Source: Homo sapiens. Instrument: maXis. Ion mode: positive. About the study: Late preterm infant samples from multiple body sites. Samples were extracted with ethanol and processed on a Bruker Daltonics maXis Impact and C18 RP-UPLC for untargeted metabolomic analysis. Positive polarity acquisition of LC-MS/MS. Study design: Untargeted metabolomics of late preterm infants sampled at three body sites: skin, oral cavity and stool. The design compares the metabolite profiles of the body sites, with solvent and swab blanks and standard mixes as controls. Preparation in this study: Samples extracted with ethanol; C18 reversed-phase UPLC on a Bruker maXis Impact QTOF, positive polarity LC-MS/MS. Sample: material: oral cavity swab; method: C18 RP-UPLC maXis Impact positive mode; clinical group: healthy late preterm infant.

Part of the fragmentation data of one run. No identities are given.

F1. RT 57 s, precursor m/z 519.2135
strong (>30%): 188.071
medium (5-30%): 146.061 189.075 205.098
weak (<5%): 144.081 159.092 206.100

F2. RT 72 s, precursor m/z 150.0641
strong (>30%): 95.051 105.036
medium (5-30%): 77.040 106.045
weak (<5%): 96.050

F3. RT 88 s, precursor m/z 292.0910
strong (>30%): 123.045 139.041 147.046
medium (5-30%): 95.050 105.033 111.043 119.049 120.085 124.049 131.004 136.080 140.042 143.052 161.060 165.056 167.024 177.055 179.068 197.013 207.068 215.022 227.023 259.113

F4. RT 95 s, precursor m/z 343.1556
strong (>30%): 105.034 163.077
medium (5-30%): 86.098 106.037 129.103 164.080 183.113 317.084 335.092
weak (<5%): 70.068 116.074 123.046 139.042 156.104 199.180 200.142 201.127 215.025 299.069 336.093

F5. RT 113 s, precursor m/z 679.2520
strong (>30%): 337.107 365.138
medium (5-30%): 338.108 366.141
weak (<5%): 337.072 339.117 367.144 467.187 622.020

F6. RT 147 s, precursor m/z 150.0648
strong (>30%): 95.051 105.037
medium (5-30%): 77.041 106.038
weak (<5%): 96.055

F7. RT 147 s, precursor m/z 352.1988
strong (>30%): 136.077
medium (5-30%): 84.045 84.082 110.074 112.089 116.068 119.051 128.108 129.103 155.091 155.119 173.131 197.106 201.129 214.130 237.126 331.212
weak (<5%): 74.060 103.064 105.037 139.087 192.105 198.110 211.159 226.124 228.150

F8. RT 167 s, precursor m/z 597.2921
strong (>30%): 229.157
medium (5-30%): 101.072 181.100 183.152 209.094 213.089 230.160 241.084 258.112 283.154 369.144
weak (<5%): 70.067 84.046 132.104 195.078 213.127 240.101 337.107 339.208 340.195 341.150 351.133 370.145 403.164

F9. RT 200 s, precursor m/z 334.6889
strong (>30%): 70.068 86.098 105.035 149.062 156.105 167.084 201.126 212.106 229.158
medium (5-30%): 120.083 125.073 139.088 141.104 143.120 150.063 166.089 183.115 184.110 195.079 202.129 229.122 239.143 309.149
weak (<5%): 69.074 88.040 98.025 142.088 153.067 157.107 168.088 183.152 230.160 263.142 264.138 267.136 310.153

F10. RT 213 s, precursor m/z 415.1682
strong (>30%): 245.073 263.083
medium (5-30%): 70.068 155.084 189.048 209.052 227.062 246.077 261.045 264.084 281.095
weak (<5%): 86.099 143.121 145.067 149.058 151.042 159.095 173.062 183.154 187.082 205.091 217.088 217.133 233.080 245.132 413.224 415.172

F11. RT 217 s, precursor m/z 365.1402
strong (>30%): 365.143
medium (5-30%): 110.074 127.079 137.062 153.093 163.114 165.092 167.073 191.084 251.128 301.102 347.187 349.208 362.235 363.189 363.236

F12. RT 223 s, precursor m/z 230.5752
strong (>30%): 105.036 149.062 197.015 215.026
medium (5-30%): 95.051 106.039 150.065 160.994 163.030 179.004 216.030
weak (<5%): 77.041 117.004 119.004 145.019 180.009 181.041 198.018

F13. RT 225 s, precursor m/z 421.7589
strong (>30%): 149.062
medium (5-30%): 84.047 86.098 105.035 150.064 199.183 211.101 227.179 229.077 247.087
weak (<5%): 101.073 106.038 132.103 167.074 180.991 211.069 212.106 215.025 228.135 228.183 233.081 248.092 267.061 285.067 340.261

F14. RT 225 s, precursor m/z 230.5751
strong (>30%): 105.036 149.062 215.026
medium (5-30%): 77.040 95.052 106.039 150.066 160.993 179.005 197.015
weak (<5%): 105.070 119.004 137.016 163.030 216.032

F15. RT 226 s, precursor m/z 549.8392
strong (>30%): 263.143 337.108
medium (5-30%): 70.067 129.103 169.136 181.052 197.131 233.082 242.189 264.144 338.111
weak (<5%): 86.099 170.138 181.101 183.153 197.168 198.135 211.147 217.135 229.156 234.086 268.135 286.146 310.217 312.195 326.212 337.162 339.115 381.214 399.228 438.312 525.347

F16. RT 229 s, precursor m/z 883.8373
strong (>30%): 86.098 101.073 136.078 169.136 183.152 197.132 199.184 205.122 211.147 227.179 230.117 252.112 280.170 282.185 298.180 341.223 365.211 415.259 426.240 445.273 448.236 540.803 572.338 572.839 589.329 589.831 638.865 689.390 729.412 744.413 744.915 753.419 753.921 804.445 862.488 863.491

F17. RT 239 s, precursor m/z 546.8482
strong (>30%): 133.088 337.109
medium (5-30%): 89.062 102.071 177.115 233.081 338.112
weak (<5%): 80.057 87.046 124.083 144.079 146.095 166.094 181.053 183.150 221.141 234.082 322.180 335.189 337.165 545.199 545.291

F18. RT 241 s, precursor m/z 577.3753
strong (>30%): 89.062 133.089 337.111 365.141
medium (5-30%): 102.069 124.082 134.092 144.081 146.096 166.094 177.115 221.143 233.083 261.113 262.122 267.160 326.213 338.111 365.198 366.143 575.325
weak (<5%): 80.056 87.046 111.073 131.073 149.062 155.102 178.124 202.103 234.084 240.198 265.146 277.103 312.197 367.149 574.329

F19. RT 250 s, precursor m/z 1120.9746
strong (>30%): 86.098 197.132 199.184 227.178 243.113 298.180 341.224 415.261 426.242 469.281 485.241 572.337 572.838 598.324 711.410 729.412 757.930 758.427 784.952 785.456 785.951 814.472 814.973 824.503 862.488 896.009 896.508 897.011 937.585 1120.973
medium (5-30%): 280.169 372.155 408.230 866.987 933.528 1109.125

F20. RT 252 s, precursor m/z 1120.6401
strong (>30%): 86.097 169.137 197.131 199.182 227.178 230.117 243.110 280.168 298.180 341.222 372.159 408.230 415.261 426.237 448.238 485.242 572.337 572.838 598.328 711.412 758.438 784.952 785.452 785.955 814.471 814.967 824.499 862.485 863.494 866.485 896.006 896.508 897.007 1044.603 1052.605 1120.641

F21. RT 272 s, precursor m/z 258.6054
strong (>30%): 105.035 163.077 197.014 215.025
medium (5-30%): 95.050 106.038 160.992 179.003
weak (<5%): 77.040 112.992 133.019 151.030 164.080 193.019 198.018 211.031 216.029 229.041 233.036

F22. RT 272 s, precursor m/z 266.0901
strong (>30%): 105.036 150.986 168.997
medium (5-30%): 90.949 91.057 95.050 121.064 130.982 131.088 136.974 139.112 148.990 151.989 163.077 170.002 182.976 191.017 197.013 209.027 212.985 215.025 230.995 253.016 254.027
weak (<5%): 93.072 106.045 132.972 133.099 165.002 167.000 167.990 194.974 210.990 220.992 235.007

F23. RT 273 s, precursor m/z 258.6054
strong (>30%): 105.035 163.077
medium (5-30%): 106.039 160.992 164.080 179.002 197.013 215.024
weak (<5%): 77.040 95.050 112.994 131.003 211.028 216.028 229.040

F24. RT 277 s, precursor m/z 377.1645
strong (>30%): 197.014 215.025 258.104 295.087 313.097
medium (5-30%): 105.035 145.071 160.993 179.003 191.061 197.086 206.090 209.070 216.028 233.034 253.017 255.055 277.078 296.091 311.061
weak (<5%): 136.066 154.076 157.052 163.077 166.058 173.050 177.070 180.007 189.045 198.017 207.055 237.047 259.104 289.133 314.102 319.052

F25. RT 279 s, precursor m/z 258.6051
strong (>30%): 105.034 163.076
medium (5-30%): 106.038 131.004 150.985 160.991 164.082 179.004 197.014 215.025 237.100
weak (<5%): 95.050 112.029 116.985 123.046 123.080 148.991 149.012 167.025 191.060 198.130 256.207

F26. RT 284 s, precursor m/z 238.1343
strong (>30%): 105.035 149.013
medium (5-30%): 77.040 95.049 98.976 106.038 112.993 131.003 163.077 167.023 201.081 219.093
weak (<5%): 93.021 112.029 123.045 153.007 164.079 183.072 223.051

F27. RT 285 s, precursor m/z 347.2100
strong (>30%): 131.002 149.014 167.024 175.081 223.050 237.102 238.134 275.118 293.128
medium (5-30%): 95.085 105.034 109.103 112.029 121.035 127.112 149.061 184.087 185.035 201.080 201.148 219.093 238.105 255.109 294.132
weak (<5%): 81.069 93.020 112.992 119.087 125.099 137.024 150.064 182.950 183.069 191.025 225.052 276.125

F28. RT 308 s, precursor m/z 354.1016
strong (>30%): 105.035 149.061 215.021 247.133 354.102
medium (5-30%): 95.047 107.087 109.101 121.028 131.084 133.102 135.041 145.102 149.010 149.096 183.117 197.012 201.129 259.119 265.145 267.054 267.124 273.182 275.069 285.066 285.100 303.095 349.212

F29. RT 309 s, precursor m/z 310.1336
strong (>30%): 237.101 310.131
medium (5-30%): 81.070 95.051 95.085 105.035 105.071 109.099 119.084 123.082 125.099 131.085 139.078 147.115 149.060 150.983 165.091 183.069 215.022 219.090 238.105

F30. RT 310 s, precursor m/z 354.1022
strong (>30%): 95.048 95.081 97.062 105.034 105.071 107.086 109.067 149.057 151.111 153.090 163.077 179.002 197.009 215.020 235.092 263.086 267.053 352.207

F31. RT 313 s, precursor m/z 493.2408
strong (>30%): 249.108 493.238
medium (5-30%): 125.096 149.060 229.153 250.111 267.117 285.103 305.135 491.255 491.300
weak (<5%): 105.035 109.101 121.064 121.101 135.118 155.106 163.107 177.053 189.112 193.124 195.009 197.014 209.120 215.022 227.128 241.110 245.069 245.139 259.118 283.027 283.151 303.107 490.290

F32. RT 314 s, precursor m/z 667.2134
strong (>30%): 227.142 337.104 353.098 609.249
medium (5-30%): 143.070 169.100 185.131 228.148 287.164 335.181 335.218 338.107 354.101 429.186 489.207 549.228 610.253
weak (<5%): 95.049 107.086 129.070 143.086 163.112 173.094 209.133 245.153 283.152 288.168 336.185 336.221 339.106 347.183 369.162 550.228 611.257 665.330 665.373

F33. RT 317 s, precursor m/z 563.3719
strong (>30%): 563.373
medium (5-30%): 561.337
weak (<5%): 95.048 97.101 107.089 125.066 125.095 149.061 149.096 153.091 157.088 163.073 171.102 189.113 201.126 213.110 227.127 228.132 233.077 243.053 249.151 259.083 261.045 261.106 319.176 323.185 337.104 351.184 355.177 371.187 373.185 397.219 415.236 416.235 447.267 560.320

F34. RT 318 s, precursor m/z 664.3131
strong (>30%): 169.101 227.142 287.163 549.231 609.247
medium (5-30%): 95.050 141.067 143.084 147.080 149.096 157.101 167.085 173.096 183.116 185.132 209.132 228.146 245.153 288.166 337.102 347.185 349.199 353.101 353.196 365.135 369.167 407.208 429.185 467.227 489.207
weak (<5%): 121.064 131.086 181.099 351.210 661.392 662.382

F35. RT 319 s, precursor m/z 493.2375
strong (>30%): 493.238
medium (5-30%): 116.074 119.087 123.080 147.118 149.062 151.112 153.089 171.099 209.113 215.022 249.142 261.100 263.076 267.056 490.316 491.223 491.289
weak (<5%): 133.106 141.093 247.132 285.059 305.133

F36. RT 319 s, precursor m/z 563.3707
strong (>30%): 563.371
medium (5-30%): 227.126 245.135 561.335
weak (<5%): 111.081 125.096 131.085 145.101 149.060 163.077 171.100 189.112 201.128 213.111 259.084 261.113 269.135 277.185 319.185 321.172 323.179 337.105 338.107 351.213 359.219 369.229 373.178 383.170 385.307 387.193 445.255 505.309 511.293 529.292 543.286 560.319

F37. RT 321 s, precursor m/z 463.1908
strong (>30%): 463.191
medium (5-30%): 233.077 347.109
weak (<5%): 93.071 105.070 107.085 149.060 150.066 153.091 157.087 163.074 173.130 181.086 227.126 234.081 243.083 271.114 317.168 341.157 348.110 461.219 461.245 461.286

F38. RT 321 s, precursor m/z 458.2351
strong (>30%): 149.059
medium (5-30%): 105.033 125.095 150.063 159.066 163.075 193.086 227.125 233.076 253.144 347.106 455.222
weak (<5%): 91.055 95.049 97.102 107.085 115.037 127.080 127.112 133.100 147.114 151.114 164.081 171.101 173.080 189.113 197.010 215.022 217.145 241.144 261.110 261.132 307.108 365.157 455.272 456.224

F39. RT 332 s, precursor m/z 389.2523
strong (>30%): 112.028 121.033 131.001 149.012 189.095 223.047 266.162 321.156
medium (5-30%): 95.086 155.142 167.022 224.051 229.109 247.120 265.130 303.144 322.157
weak (<5%): 81.070 85.100 93.020 98.975 99.019 105.034 131.086 156.148 198.099 211.097 229.175 241.057 339.163 377.184 387.163

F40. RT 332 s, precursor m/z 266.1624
strong (>30%): 112.028 131.001 149.012 167.023 223.049 247.120
medium (5-30%): 84.016 93.020 95.086 98.975 99.020 100.992 112.991 119.001 121.034 211.099 229.110 248.123
weak (<5%): 56.967 81.070 90.016 106.029 135.116 150.013 153.005 163.026 168.027 185.033 197.008 209.058 229.179 249.147
